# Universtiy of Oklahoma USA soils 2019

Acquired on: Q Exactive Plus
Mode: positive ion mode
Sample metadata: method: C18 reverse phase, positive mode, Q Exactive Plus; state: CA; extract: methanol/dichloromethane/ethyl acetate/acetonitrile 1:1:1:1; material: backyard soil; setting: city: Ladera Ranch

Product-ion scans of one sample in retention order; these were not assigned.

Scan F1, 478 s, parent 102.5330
mz 56.9655 abund 100; mz 70.0132 abund 11; mz 74.0966 abund 2; mz 79.0184 abund 40; mz 88.0236 abund 20

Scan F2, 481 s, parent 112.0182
mz 56.9656 abund 2; mz 59.9312 abund 1; mz 69.0451 abund 2; mz 70.0658 abund 3; mz 74.9762 abund 2; mz 79.9970 abund 4; mz 84.0814 abund 2; mz 88.0046 abund 6; mz 89.0023 abund 100; mz 95.0242 abund 3; mz 97.0099 abund 3; mz 98.0075 abund 77; mz 100.0117 abund 3; mz 101.0113 abund 3; mz 107.0127 abund 7; mz 112.0182 abund 26

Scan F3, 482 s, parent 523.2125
mz 91.0547 abund 2; mz 98.9089 abund 1; mz 115.0284 abund 1; mz 119.0856 abund 7; mz 145.1391 abund 1; mz 147.0802 abund 1; mz 173.0592 abund 1; mz 215.0700 abund 19; mz 243.0647 abund 63; mz 271.0596 abund 100; mz 289.0705 abund 20; mz 341.1010 abund 68; mz 359.1114 abund 30; mz 375.1213 abund 18; mz 419.1483 abund 54; mz 424.2327 abund 1; mz 444.0341 abund 1; mz 445.1637 abund 91; mz 523.2117 abund 11

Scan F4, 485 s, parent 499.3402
mz 69.0702 abund 95; mz 145.8424 abund 72; mz 157.9214 abund 71; mz 467.3129 abund 100

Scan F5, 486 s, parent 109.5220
mz 67.0549 abund 4; mz 68.0501 abund 1; mz 69.0453 abund 11; mz 71.9407 abund 3; mz 72.9378 abund 5; mz 74.9982 abund 4; mz 77.9993 abund 12; mz 81.0704 abund 1; mz 82.0656 abund 1; mz 86.0069 abund 3; mz 87.0044 abund 100; mz 89.0085 abund 5; mz 90.9482 abund 4; mz 93.0450 abund 3; mz 96.0097 abund 12; mz 98.0139 abund 17

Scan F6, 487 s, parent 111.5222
mz 70.0658 abund 6; mz 88.0047 abund 100; mz 89.0023 abund 49; mz 97.0099 abund 65; mz 98.0076 abund 28; mz 100.0137 abund 4

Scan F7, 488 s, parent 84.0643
mz 56.0074 abund 3; mz 56.0502 abund 100; mz 57.0536 abund 4

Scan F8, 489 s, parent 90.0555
mz 70.0658 abund 5; mz 71.0224 abund 11; mz 72.0814 abund 100; mz 90.0554 abund 7

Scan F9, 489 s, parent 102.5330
mz 56.9655 abund 100; mz 60.0646 abund 3; mz 70.0132 abund 11; mz 74.0970 abund 2; mz 79.0184 abund 39; mz 88.0237 abund 20

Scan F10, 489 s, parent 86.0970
mz 57.0579 abund 3; mz 58.0659 abund 8; mz 69.0341 abund 4; mz 69.0705 abund 18; mz 86.0969 abund 100

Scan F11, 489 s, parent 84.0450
mz 55.0549 abund 1; mz 56.0502 abund 21; mz 84.0449 abund 100

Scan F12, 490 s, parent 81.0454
mz 53.0392 abund 5; mz 54.0346 abund 81; mz 62.9914 abund 6; mz 79.0548 abund 22; mz 81.0452 abund 100

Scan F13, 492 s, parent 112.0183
mz 56.9655 abund 1; mz 59.9313 abund 2; mz 69.0452 abund 1; mz 70.0395 abund 1; mz 77.0130 abund 1; mz 79.9971 abund 2; mz 84.0809 abund 2; mz 88.0047 abund 7; mz 89.0024 abund 100; mz 95.0246 abund 2; mz 97.0098 abund 6; mz 98.0076 abund 64; mz 100.0145 abund 2; mz 101.0115 abund 6; mz 107.0128 abund 2; mz 109.0194 abund 1; mz 110.0169 abund 1; mz 112.0181 abund 28

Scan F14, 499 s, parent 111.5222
mz 57.9355 abund 3; mz 70.0405 abund 2; mz 70.0656 abund 9; mz 88.0046 abund 100; mz 89.0023 abund 48; mz 97.0098 abund 55; mz 98.0076 abund 24; mz 100.0122 abund 3; mz 106.0150 abund 2

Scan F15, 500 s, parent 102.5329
mz 56.9655 abund 100; mz 58.0657 abund 3; mz 60.0451 abund 3; mz 63.9425 abund 2; mz 70.0132 abund 5; mz 74.0969 abund 4; mz 79.0184 abund 46; mz 85.0289 abund 3; mz 88.0235 abund 17

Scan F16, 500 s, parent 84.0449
mz 56.0502 abund 19; mz 84.0449 abund 100

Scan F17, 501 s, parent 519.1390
mz 73.0474 abund 35; mz 91.0578 abund 56; mz 114.0735 abund 17; mz 149.0447 abund 29; mz 167.0553 abund 45; mz 190.0719 abund 8; mz 221.0844 abund 3; mz 223.0639 abund 4; mz 225.0424 abund 12; mz 227.0223 abund 3; mz 239.0952 abund 7; mz 265.0203 abund 4; mz 266.9990 abund 18; mz 268.9778 abund 2; mz 281.0500 abund 16; mz 283.0300 abund 21; mz 299.0611 abund 100; mz 322.0770 abund 5; mz 344.9756 abund 27; mz 359.0269 abund 8; mz 367.9916 abund 5; mz 415.0355 abund 18

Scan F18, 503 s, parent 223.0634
mz 55.0004 abund 3; mz 55.9106 abund 2; mz 67.9614 abund 2; mz 93.0702 abund 3; mz 145.0647 abund 3; mz 149.0231 abund 13; mz 155.0150 abund 2; mz 159.9377 abund 3; mz 165.0177 abund 11; mz 167.0338 abund 100; mz 176.9809 abund 6; mz 183.0292 abund 5; mz 199.9966 abund 6; mz 207.0320 abund 5; mz 209.0112 abund 11; mz 223.0634 abund 35

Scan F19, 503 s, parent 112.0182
mz 59.9309 abund 2; mz 70.0293 abund 1; mz 70.0657 abund 2; mz 79.9969 abund 7; mz 84.0812 abund 2; mz 88.0046 abund 10; mz 89.0023 abund 100; mz 95.0243 abund 2; mz 97.0099 abund 3; mz 98.0076 abund 59; mz 100.0139 abund 2; mz 101.0117 abund 7; mz 107.0128 abund 5; mz 110.0165 abund 1; mz 112.0181 abund 34

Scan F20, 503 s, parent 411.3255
mz 57.0706 abund 11; mz 67.0548 abund 10; mz 69.0704 abund 52; mz 81.0704 abund 18; mz 83.0860 abund 10; mz 93.0704 abund 11; mz 95.0860 abund 21; mz 107.0859 abund 15; mz 109.1015 abund 15; mz 119.0857 abund 13; mz 121.1013 abund 15; mz 135.1166 abund 6; mz 145.1012 abund 17; mz 158.0725 abund 9; mz 163.1481 abund 11; mz 173.0960 abund 100; mz 175.1116 abund 22; mz 191.1067 abund 87; mz 203.1794 abund 5; mz 213.1276 abund 9; mz 215.1430 abund 11; mz 393.3132 abund 31

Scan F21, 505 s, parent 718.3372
mz 69.0705 abund 11; mz 165.0181 abund 36; mz 183.0285 abund 35; mz 189.0693 abund 14; mz 193.0493 abund 13; mz 193.0656 abund 8; mz 206.0967 abund 7; mz 217.0653 abund 14; mz 224.0702 abund 24; mz 235.0756 abund 19; mz 238.0860 abund 9; mz 240.1016 abund 15; mz 247.0763 abund 7; mz 250.0859 abund 100; mz 252.1013 abund 29; mz 264.1018 abund 39; mz 361.0578 abund 17; mz 374.0630 abund 5; mz 379.1536 abund 7; mz 416.1125 abund 43; mz 686.3086 abund 76; mz 718.3373 abund 21

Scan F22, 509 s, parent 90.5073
mz 70.0656 abund 7; mz 71.0470 abund 7; mz 72.0451 abund 4; mz 72.0813 abund 100

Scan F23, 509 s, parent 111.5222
mz 57.9355 abund 5; mz 70.0405 abund 2; mz 70.0657 abund 9; mz 78.9994 abund 4; mz 79.9973 abund 1; mz 88.0046 abund 100; mz 89.0023 abund 44; mz 97.0099 abund 60; mz 98.0076 abund 25; mz 98.9617 abund 1; mz 100.0123 abund 5; mz 106.0147 abund 2; mz 107.0126 abund 2

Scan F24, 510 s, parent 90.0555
mz 70.0658 abund 4; mz 71.9180 abund 4; mz 72.0813 abund 100; mz 81.9734 abund 3; mz 90.0551 abund 11

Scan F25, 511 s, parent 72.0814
mz 55.0185 abund 4; mz 55.0550 abund 44; mz 56.0503 abund 1; mz 57.0580 abund 11; mz 72.0813 abund 100

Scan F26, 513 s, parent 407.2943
mz 69.0705 abund 36; mz 81.0703 abund 18; mz 83.0859 abund 9; mz 95.0859 abund 24; mz 107.0857 abund 13; mz 109.1015 abund 19; mz 119.0857 abund 15; mz 121.1014 abund 13; mz 123.1171 abund 12; mz 131.0854 abund 20; mz 133.1011 abund 11; mz 145.1012 abund 16; mz 147.1163 abund 9; mz 157.1013 abund 16; mz 159.1167 abund 14; mz 171.1169 abund 17; mz 175.1480 abund 16; mz 183.1170 abund 12; mz 185.1326 abund 14; mz 189.1642 abund 11; mz 361.2866 abund 9; mz 407.2922 abund 100

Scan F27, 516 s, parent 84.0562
mz 56.0502 abund 73; mz 57.0537 abund 5; mz 84.0560 abund 100

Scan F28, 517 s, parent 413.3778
mz 57.0705 abund 17; mz 67.0549 abund 23; mz 69.0704 abund 40; mz 71.0860 abund 16; mz 81.0703 abund 51; mz 83.0859 abund 17; mz 93.0703 abund 23; mz 95.0858 abund 48; mz 105.0702 abund 40; mz 107.0858 abund 25; mz 109.1012 abund 26; mz 121.1012 abund 17; mz 131.0858 abund 23; mz 133.1012 abund 23; mz 145.1009 abund 20; mz 147.1167 abund 25; mz 159.1166 abund 45; mz 161.1324 abund 21; mz 173.1323 abund 20; mz 213.1638 abund 20; mz 395.3675 abund 92; mz 413.3823 abund 100

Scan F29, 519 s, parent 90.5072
mz 70.0656 abund 3; mz 72.0452 abund 6; mz 72.0813 abund 100; mz 80.9794 abund 4

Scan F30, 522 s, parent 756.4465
mz 69.0902 abund 6; mz 107.0855 abund 7; mz 198.2491 abund 6; mz 205.1201 abund 6; mz 294.0637 abund 6; mz 387.8368 abund 6; mz 444.2528 abund 41; mz 463.4342 abund 7; mz 569.6296 abund 7; mz 594.3538 abund 8; mz 626.3778 abund 9; mz 756.4474 abund 100

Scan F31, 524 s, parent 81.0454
mz 54.0345 abund 92; mz 65.0392 abund 5; mz 79.0548 abund 37; mz 81.0453 abund 100

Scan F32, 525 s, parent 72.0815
mz 53.0393 abund 2; mz 55.0185 abund 2; mz 55.0550 abund 46; mz 56.0502 abund 1; mz 57.0580 abund 14; mz 72.0813 abund 100

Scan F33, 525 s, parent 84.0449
mz 56.0502 abund 24; mz 57.0535 abund 6; mz 84.0449 abund 100

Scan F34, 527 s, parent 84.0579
mz 56.0502 abund 59; mz 57.0536 abund 22; mz 69.9515 abund 17; mz 84.0560 abund 100

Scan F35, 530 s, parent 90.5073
mz 68.9541 abund 3; mz 69.0826 abund 4; mz 70.0658 abund 4; mz 72.0813 abund 100

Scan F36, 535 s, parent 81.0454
mz 53.0393 abund 7; mz 54.0346 abund 100; mz 69.9424 abund 22; mz 79.0549 abund 21; mz 81.0452 abund 93

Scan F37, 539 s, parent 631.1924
mz 73.0474 abund 41; mz 91.0577 abund 100; mz 92.0572 abund 12; mz 93.0547 abund 16; mz 114.0735 abund 32; mz 223.0637 abund 18; mz 224.0640 abund 14; mz 225.0423 abund 32; mz 226.0426 abund 13; mz 227.0402 abund 18; mz 285.0050 abund 13; mz 286.0082 abund 20; mz 287.0069 abund 20; mz 300.0595 abund 16; mz 301.0605 abund 15; mz 355.0689 abund 17; mz 356.0703 abund 28; mz 357.0673 abund 39; mz 358.0674 abund 45; mz 372.1017 abund 14; mz 373.0981 abund 15; mz 374.1006 abund 23

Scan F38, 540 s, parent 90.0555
mz 70.0657 abund 5; mz 72.0814 abund 100; mz 85.0166 abund 3; mz 90.0556 abund 24

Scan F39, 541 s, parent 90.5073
mz 55.0548 abund 4; mz 70.0657 abund 4; mz 72.0450 abund 5; mz 72.0813 abund 100; mz 73.0739 abund 4; mz 75.9513 abund 4

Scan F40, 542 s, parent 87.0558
mz 59.0610 abund 17; mz 64.9190 abund 2; mz 70.0657 abund 100; mz 87.0559 abund 20

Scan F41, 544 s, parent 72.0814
mz 53.0393 abund 2; mz 54.0345 abund 1; mz 55.0186 abund 4; mz 55.0550 abund 47; mz 56.0501 abund 1; mz 57.0580 abund 10; mz 62.9632 abund 1; mz 69.7485 abund 7; mz 72.0813 abund 100

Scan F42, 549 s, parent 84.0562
mz 56.0502 abund 81; mz 57.0536 abund 84; mz 67.0297 abund 2; mz 67.0549 abund 3; mz 84.0562 abund 100

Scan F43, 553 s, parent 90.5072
mz 55.0551 abund 4; mz 70.0658 abund 6; mz 72.0449 abund 6; mz 72.0813 abund 100

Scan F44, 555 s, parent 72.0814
mz 53.0393 abund 2; mz 54.0346 abund 1; mz 55.0186 abund 3; mz 55.0550 abund 43; mz 56.0501 abund 2; mz 57.0580 abund 12; mz 72.0813 abund 100

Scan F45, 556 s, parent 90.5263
mz 55.0550 abund 5; mz 70.0659 abund 5; mz 72.0450 abund 6; mz 72.0813 abund 100

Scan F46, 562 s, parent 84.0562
mz 56.0502 abund 59; mz 57.0536 abund 100; mz 67.0298 abund 1; mz 67.0549 abund 1; mz 84.0562 abund 58

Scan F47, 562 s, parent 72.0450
mz 53.0393 abund 5; mz 54.0345 abund 4; mz 55.0185 abund 5; mz 55.0550 abund 100; mz 56.0501 abund 5; mz 57.0580 abund 31; mz 69.7108 abund 11; mz 70.0656 abund 1; mz 72.0450 abund 45

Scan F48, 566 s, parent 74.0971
mz 56.0502 abund 15; mz 57.0343 abund 1; mz 57.0706 abund 2; mz 74.0970 abund 100

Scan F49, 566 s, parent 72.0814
mz 53.0393 abund 2; mz 54.0346 abund 2; mz 55.0186 abund 3; mz 55.0550 abund 40; mz 56.0502 abund 2; mz 57.0580 abund 12; mz 72.0813 abund 100

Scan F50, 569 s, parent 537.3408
mz 57.0708 abund 4; mz 67.0547 abund 5; mz 95.0857 abund 6; mz 123.1170 abund 5; mz 141.1620 abund 5; mz 224.2659 abund 5; mz 325.8258 abund 4; mz 449.2847 abund 5; mz 537.3348 abund 100

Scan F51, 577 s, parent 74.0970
mz 56.0502 abund 23; mz 57.0342 abund 2; mz 57.0706 abund 2; mz 58.0658 abund 1; mz 74.0969 abund 100

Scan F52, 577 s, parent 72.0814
mz 53.0394 abund 2; mz 54.0345 abund 2; mz 55.0186 abund 3; mz 55.0550 abund 34; mz 56.0502 abund 2; mz 57.0580 abund 11; mz 70.0657 abund 1; mz 72.0813 abund 100

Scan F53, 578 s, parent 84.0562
mz 56.0502 abund 52; mz 57.0535 abund 100; mz 67.0297 abund 2; mz 67.0550 abund 2; mz 84.0563 abund 49

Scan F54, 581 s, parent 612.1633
mz 59.0497 abund 3; mz 73.0473 abund 20; mz 91.0577 abund 42; mz 114.0735 abund 15; mz 167.0553 abund 4; mz 207.0321 abund 3; mz 209.0108 abund 2; mz 223.0632 abund 37; mz 225.0426 abund 89; mz 227.0219 abund 15; mz 266.9988 abund 15; mz 268.9776 abund 11; mz 281.0511 abund 11; mz 283.0296 abund 21; mz 285.0089 abund 22; mz 297.0819 abund 23; mz 299.0611 abund 100; mz 303.0196 abund 3; mz 322.0773 abund 5; mz 355.0692 abund 55; mz 371.1008 abund 9; mz 373.0791 abund 7

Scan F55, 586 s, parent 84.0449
mz 56.0502 abund 57; mz 57.0535 abund 100; mz 67.0296 abund 3; mz 67.0548 abund 2; mz 84.0449 abund 72

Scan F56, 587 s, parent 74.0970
mz 56.0502 abund 27; mz 57.0342 abund 2; mz 57.0705 abund 2; mz 59.0736 abund 1; mz 74.0969 abund 100

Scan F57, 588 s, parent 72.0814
mz 53.0393 abund 1; mz 54.0346 abund 2; mz 55.0186 abund 3; mz 55.0550 abund 30; mz 56.0502 abund 2; mz 57.0580 abund 10; mz 70.0658 abund 1; mz 72.0813 abund 100

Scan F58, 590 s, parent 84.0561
mz 56.0502 abund 55; mz 57.0535 abund 100; mz 67.0297 abund 3; mz 67.0547 abund 3; mz 69.0580 abund 1; mz 84.0563 abund 48

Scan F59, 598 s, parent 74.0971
mz 56.0502 abund 34; mz 57.0342 abund 3; mz 57.0706 abund 1; mz 58.0659 abund 1; mz 59.0737 abund 1; mz 74.0970 abund 100

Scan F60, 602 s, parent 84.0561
mz 56.0502 abund 55; mz 57.0535 abund 100; mz 67.0297 abund 4; mz 67.0548 abund 5; mz 69.0580 abund 2; mz 84.0563 abund 61

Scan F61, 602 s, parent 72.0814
mz 53.0394 abund 1; mz 54.0347 abund 1; mz 55.0186 abund 3; mz 55.0550 abund 29; mz 56.0502 abund 2; mz 57.0580 abund 11; mz 70.0657 abund 1; mz 72.0813 abund 100

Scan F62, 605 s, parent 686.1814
mz 73.0473 abund 35; mz 91.0577 abund 64; mz 114.0734 abund 24; mz 149.0448 abund 5; mz 167.0553 abund 7; mz 223.0634 abund 44; mz 225.0426 abund 100; mz 227.0220 abund 21; mz 266.9984 abund 19; mz 268.9779 abund 17; mz 281.0500 abund 14; mz 283.0300 abund 24; mz 285.0091 abund 37; mz 297.0819 abund 19; mz 299.0611 abund 83; mz 303.0196 abund 4; mz 322.0767 abund 4; mz 355.0693 abund 85; mz 359.0280 abund 11; mz 371.1005 abund 29; mz 373.0792 abund 8; mz 429.0882 abund 19

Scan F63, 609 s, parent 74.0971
mz 56.0502 abund 47; mz 57.0343 abund 3; mz 57.0705 abund 2; mz 59.0736 abund 1; mz 74.0970 abund 100
